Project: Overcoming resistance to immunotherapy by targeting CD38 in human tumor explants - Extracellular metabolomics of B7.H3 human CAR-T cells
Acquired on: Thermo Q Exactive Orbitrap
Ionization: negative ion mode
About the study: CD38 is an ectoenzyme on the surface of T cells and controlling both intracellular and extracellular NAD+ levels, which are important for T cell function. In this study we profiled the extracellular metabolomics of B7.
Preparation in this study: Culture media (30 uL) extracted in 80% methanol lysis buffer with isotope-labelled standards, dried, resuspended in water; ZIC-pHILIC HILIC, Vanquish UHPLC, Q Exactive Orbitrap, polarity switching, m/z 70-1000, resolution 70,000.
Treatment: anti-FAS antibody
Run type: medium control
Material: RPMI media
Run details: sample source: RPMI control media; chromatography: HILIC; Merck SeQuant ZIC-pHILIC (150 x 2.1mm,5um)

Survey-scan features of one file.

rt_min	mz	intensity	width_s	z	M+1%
5.58	133.095	2.7e5	20	-	-
5.58	265.057	2.5e5	25	-	-
5.58	246.061	2.5e5	14	-	-
5.58	242.961	2.5e5	6	-	-
5.58	352.088	2.4e5	11	-	-
5.60	103.040	2.3e6	40	-	-
5.60	463.072	4.1e5	31	-	-
5.60	156.066	3.2e5	48	-	-
5.60	228.099	3.1e5	17	-	-
5.60	289.155	2.9e5	22	-	-
5.60	301.056	2.8e5	14	-	-
5.61	242.139	9.8e5	24	1	19
5.61	91.040	5.0e5	9	-	-
5.61	250.019	2.3e5	26	-	-
5.63	198.150	2.4e6	46	-	-
5.63	310.096	6.5e5	86	-	-
5.63	162.960	4.8e5	43	-	-
5.63	256.046	3.3e5	33	-	-
5.63	194.939	2.9e5	13	-	-
5.65	156.103	7.6e5	44	-	-
5.65	264.026	2.5e5	32	-	-
5.67	333.091	4.6e5	23	-	-
5.67	187.032	3.6e5	5	-	-
5.67	236.105	3.3e5	183	-	-
5.67	135.066	2.3e5	18	-	-
5.69	220.064	2.6e5	49	-	-
5.71	89.001	2.9e5	26	-	-
5.71	233.083	2.6e5	26	-	-
5.73	187.048	1.2e6	14	-	-
5.75	116.035	4.1e5	18	-	-
5.75	200.061	3.9e5	29	-	-
5.75	116.959	2.6e5	74	-	-
5.77	201.057	1.5e6	24	-	-
5.79	115.020	1.7e6	12	-	-
5.79	130.051	2.6e5	15	-	-
5.79	248.973	2.6e5	36	-	-
5.79	298.913	2.4e5	26	-	-
5.81	232.924	1.1e6	15	-	-
5.81	187.050	4.7e5	7	-	-
5.81	239.140	4.0e5	24	-	-
5.81	292.891	2.8e5	13	-	-
5.83	172.958	2.6e6	49	-	-
5.83	187.048	1.5e6	16	-	-
5.83	187.033	6.4e5	22	-	-
5.83	133.031	3.4e5	39	-	-
5.83	228.931	3.3e5	41	-	-
5.83	89.046	3.0e5	44	-	-
5.84	206.067	2.7e5	36	-	-
5.86	231.050	3.1e5	74	-	-
5.88	237.124	2.4e6	56	-	-
5.88	155.001	5.3e5	9	-	-
5.88	256.028	4.3e5	26	-	-
5.88	336.898	3.9e5	24	-	-
5.88	227.067	3.1e5	26	-	-
5.88	272.882	2.9e5	15	-	-
5.88	89.047	2.6e5	7	-	-
5.90	261.078	5.0e5	23	-	-
5.92	372.970	5.0e5	32	-	-
5.92	366.963	4.7e5	20	-	-
5.92	199.072	4.6e5	60	-	-
5.92	154.051	4.5e5	30	-	-
5.92	130.125	4.3e5	7	-	-
5.92	130.098	3.8e5	24	-	-
5.92	409.025	3.0e5	14	-	-
5.92	174.077	2.7e5	40	-	-
5.92	507.202	2.3e5	41	-	-
5.94	130.048	9.8e5	10	-	-
5.94	130.069	6.3e5	6	-	-
5.94	307.056	4.9e5	20	-	-
5.94	237.004	4.1e5	13	-	-
5.94	246.033	3.5e5	26	-	-
5.94	157.050	2.5e5	31	-	-
5.96	267.073	3.8e5	15	-	-
5.96	212.090	3.3e5	21	-	-
5.96	130.065	3.0e5	11	-	-
5.98	242.101	5.3e5	21	-	-
5.98	287.989	4.9e5	17	-	-
5.98	344.975	4.8e5	20	-	-
6.00	131.084	1.9e6	16	-	-
6.00	116.071	1.9e6	16	-	-
6.00	288.985	1.8e6	17	-	-
6.00	130.127	9.9e5	16	-	-
6.00	89.021	9.8e5	11	-	-
6.00	132.094	9.3e5	21	-	-
6.00	198.040	9.2e5	51	-	-
6.00	71.014	8.8e5	45	-	-
6.00	294.993	8.3e5	23	-	-
6.00	269.978	7.9e5	30	-	-
6.00	130.102	7.3e5	14	-	-
6.00	348.952	5.5e5	17	-	-
6.00	160.061	5.4e5	57	-	-
6.00	243.067	4.1e5	15	-	-
6.00	271.974	3.9e5	16	-	-
6.00	176.028	3.3e5	30	-	-
6.00	347.027	2.8e5	11	-	-
6.00	293.997	2.6e5	33	-	-
6.00	129.092	2.6e5	25	-	-
6.00	135.971	2.4e5	47	-	-
6.02	130.076	6.4e5	9	-	-
6.02	161.009	4.4e5	37	-	-
6.02	230.086	3.1e5	36	-	-
6.02	215.067	2.8e5	11	-	-
6.02	138.019	2.6e5	24	-	-
6.02	272.972	2.6e5	28	-	-
6.04	178.072	9.5e5	14	-	-
6.04	131.092	7.7e5	11	-	-
6.04	130.104	6.9e5	15	-	-
6.04	201.040	5.5e5	22	-	-
6.04	258.920	5.3e5	61	-	-
6.04	219.077	5.0e5	55	-	-
6.04	269.050	4.0e5	13	-	-
6.04	222.016	3.8e5	41	-	-
6.04	233.047	3.0e5	13	-	-
6.04	367.068	2.7e5	13	-	-
6.04	174.954	2.4e5	9	-	-
6.05	187.048	1.8e6	7	-	-
6.05	130.047	7.9e5	8	-	-
6.05	176.092	5.0e5	11	-	-
6.07	130.071	7.5e5	11	-	-
6.07	403.068	6.6e5	25	1	18
6.07	89.015	2.3e5	18	-	-
6.09	226.996	1.2e6	21	-	-
6.09	262.097	1.1e6	13	1	16
6.09	155.001	1.1e6	13	-	-
6.09	261.061	5.9e5	44	-	-
6.09	228.993	4.8e5	20	-	-
6.09	112.988	2.9e5	9	-	-
6.09	365.089	2.7e5	16	-	-
6.09	402.072	2.4e5	26	-	-
6.09	320.161	2.3e5	10	-	-
6.11	302.000	7.7e5	33	-	-
6.11	275.040	6.6e5	55	-	-
6.11	359.079	4.9e5	36	-	-
6.11	130.128	3.6e5	14	-	-
6.11	192.001	3.6e5	44	-	-
6.11	390.067	2.5e5	25	-	-
6.13	298.989	8.5e5	6	-	-
6.13	130.071	4.8e5	7	-	-
6.13	89.032	2.3e5	53	-	-
6.17	172.025	1.2e6	38	-	-
6.17	187.033	8.7e5	11	-	-
6.17	128.030	5.7e5	10	-	-
6.17	189.004	4.8e5	37	-	-
6.19	91.028	1.1e6	69	-	-
6.19	275.057	7.6e5	34	-	-
6.19	128.030	6.4e5	8	-	-
6.21	115.020	2.3e6	28	-	-
6.21	337.041	1.1e6	29	-	-
6.21	364.052	1.1e6	29	-	-
6.21	301.020	5.2e5	37	-	-
6.21	141.019	3.7e5	25	-	-
6.21	306.082	2.7e5	23	-	-
6.21	169.014	2.4e5	26	-	-
6.21	375.074	2.3e5	25	-	-
6.23	114.024	6.1e5	39	-	-
6.23	177.040	3.6e5	39	-	-
6.23	248.066	2.7e5	21	-	-
6.23	146.017	2.4e5	24	-	-
6.23	203.074	2.3e5	11	-	-
6.23	327.996	2.3e5	18	-	-
6.25	89.022	9.5e5	18	-	-
6.25	277.056	3.2e5	25	-	-
6.27	225.064	1.5e6	20	1	14
6.27	203.092	3.1e5	17	-	-
6.28	354.107	1.1e6	17	1	24
6.28	288.040	8.2e5	18	1	16
6.28	327.100	5.6e5	34	-	-
6.28	112.988	3.5e5	9	-	-
6.28	307.067	3.0e5	15	-	-
6.28	204.079	3.0e5	18	-	-
6.30	115.020	2.4e6	8	-	-
6.30	191.019	1.5e6	40	1	11
6.30	116.050	1.1e6	17	-	-
6.30	246.066	8.2e5	24	-	-
6.30	429.153	5.6e5	15	1	32
6.30	261.042	5.1e5	37	-	-
6.30	285.085	4.1e5	17	-	-
6.30	322.040	4.0e5	17	-	-
6.30	340.070	3.8e5	15	-	-
6.30	163.025	3.6e5	47	-	-
6.30	142.066	3.6e5	20	-	-
6.30	127.996	2.4e5	18	-	-
6.30	124.988	2.3e5	24	-	-
6.32	128.030	9.7e5	15	-	-
6.32	201.088	7.7e5	16	-	-
6.32	99.008	7.6e5	39	-	-
6.32	233.030	7.4e5	34	-	-
6.32	100.040	5.3e5	29	-	-
6.32	385.024	5.0e5	23	-	-
6.32	243.031	4.9e5	36	-	-
6.32	190.035	4.5e5	36	-	-
6.32	119.035	2.9e5	29	-	-
6.32	322.067	2.7e5	21	-	-
6.32	374.115	2.3e5	14	-	-
6.32	171.139	2.3e5	45	-	-
6.34	229.082	2.3e6	40	-	-
6.36	187.048	1.7e6	22	-	-
6.36	319.077	6.4e5	23	-	-
6.36	211.008	4.6e5	31	-	-
6.36	128.043	2.5e5	32	-	-
